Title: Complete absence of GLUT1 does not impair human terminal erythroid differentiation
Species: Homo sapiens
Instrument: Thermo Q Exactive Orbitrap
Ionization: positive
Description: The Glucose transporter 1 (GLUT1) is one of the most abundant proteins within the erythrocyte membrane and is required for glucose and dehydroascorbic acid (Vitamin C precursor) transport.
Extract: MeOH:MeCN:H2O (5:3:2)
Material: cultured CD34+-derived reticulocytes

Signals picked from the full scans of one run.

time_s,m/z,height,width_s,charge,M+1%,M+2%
236,779.8815,1.1e5,3,-,-,-
236,297.8675,8.7e4,6,-,-,-
236,322.8828,8.0e4,2,-,-,-
236,275.8644,1.8e5,9,-,-,-
236,84.9951,9.7e4,9,-,-,-
236,714.4738,8.9e4,3,-,-,-
236,102.5089,7.1e4,11,-,-,-
237,126.9554,1.3e5,12,-,-,-
237,110.9643,7.8e4,11,-,-,-
237,147.9835,7.0e4,2,-,-,-
237,162.4717,1.5e5,6,-,-,-
237,276.8964,1.3e5,18,-,-,-
237,138.9566,1.1e5,10,-,-,-
237,184.4276,1.0e5,7,-,-,-
237,87.5064,1.0e5,3,-,-,-
237,157.0057,9.0e4,6,-,-,-
237,357.8229,8.1e4,7,-,-,-
237,779.3351,8.1e4,4,-,-,-
237,356.7659,8.1e4,7,-,-,-
237,81.0453,6.3e4,3,-,-,-
237,258.8859,2.4e5,10,-,-,-
237,151.9374,2.0e5,19,-,-,-
237,300.9202,2.0e5,8,-,-,-
237,236.8333,1.7e5,8,-,-,-
237,142.9556,1.4e5,8,-,-,-
237,714.8081,1.1e5,9,-,-,-
237,98.9697,1.1e5,11,-,-,-
237,316.7965,1.0e5,9,-,-,-
237,81.9382,1.0e5,6,-,-,-
237,290.8868,8.9e4,8,-,-,-
237,395.7950,8.5e4,8,-,-,-
237,133.9599,7.4e4,14,-,-,-
237,151.9907,4.7e4,3,-,-,-
238,92.0066,2.5e5,2,-,-,-
238,127.9611,2.1e5,2,-,-,-
238,199.0292,6.3e4,16,-,-,-
238,243.8993,5.7e4,9,-,-,-
238,204.9408,2.0e5,6,-,-,-
238,148.4742,1.9e5,4,-,-,-
238,113.0713,1.8e5,5,-,-,-
238,464.7219,1.8e5,7,-,-,-
238,98.9726,1.5e5,7,-,-,-
238,89.0035,1.5e5,5,-,-,-
238,291.8842,1.4e5,10,-,-,-
238,197.0006,1.2e5,8,-,-,-
238,133.9744,1.0e5,1,-,-,-
238,857.4680,9.5e4,4,-,-,-
238,300.8967,7.7e4,14,-,-,-
238,181.9776,7.6e4,9,-,-,-
238,94.9662,7.3e4,6,-,-,-
238,257.8983,7.1e4,8,-,-,-
238,131.0222,6.0e4,4,-,-,-
238,167.9819,5.5e4,2,-,-,-
238,433.8185,5.2e4,2,-,-,-
238,336.8021,1.2e5,6,-,-,-
238,190.9433,1.2e5,8,-,-,-
238,263.9083,9.9e4,6,-,-,-
238,137.9983,6.6e4,2,-,-,-
238,81.9956,4.0e4,3,-,-,-
239,100.0398,1.7e5,3,-,-,-
239,714.7261,1.1e5,6,-,-,-
239,244.9071,1.0e5,5,-,-,-
239,505.7485,7.1e4,5,-,-,-
239,71.0612,6.8e4,3,-,-,-
239,85.0404,2.2e5,3,-,-,-
239,779.6086,1.2e5,4,-,-,-
239,226.8965,7.1e4,9,-,-,-
239,96.9629,4.4e4,3,-,-,-
239,331.9145,1.2e5,8,-,-,-
239,150.9911,7.5e4,12,-,-,-
239,255.9386,6.2e4,10,-,-,-
240,193.4329,6.9e4,8,-,-,-
240,320.7924,6.4e4,2,-,-,-
240,247.9429,1.9e5,11,-,-,-
240,272.9018,1.6e5,10,-,-,-
240,152.4890,1.6e5,8,-,-,-
240,113.9408,1.4e5,8,-,-,-
240,327.9180,1.0e5,5,-,-,-
240,262.8772,9.5e4,7,-,-,-
240,94.5465,8.6e4,4,-,-,-
240,245.8652,8.1e4,7,-,-,-
240,213.9459,7.5e4,4,-,-,-
240,261.8943,6.8e4,14,-,-,-
240,127.9797,6.0e4,9,-,-,-
240,119.0139,2.5e5,17,-,-,-
240,127.9722,2.0e5,12,-,-,-
240,118.9676,2.0e5,7,-,-,-
240,129.9791,1.8e5,14,-,-,-
240,70.9426,1.8e5,9,-,-,-
240,172.9906,1.1e5,2,-,-,-
240,218.8673,1.1e5,7,-,-,-
240,172.9772,1.0e5,32,-,-,-
240,165.9941,1.0e5,7,-,-,-
240,364.7973,9.4e4,7,-,-,-
240,181.9927,7.7e4,2,-,-,-
240,201.9907,7.5e4,9,-,-,-
240,163.9648,7.4e4,11,-,-,-
240,147.9836,6.0e4,5,-,-,-
240,254.8914,5.4e4,3,-,-,-
240,84.9383,5.1e4,11,-,-,-
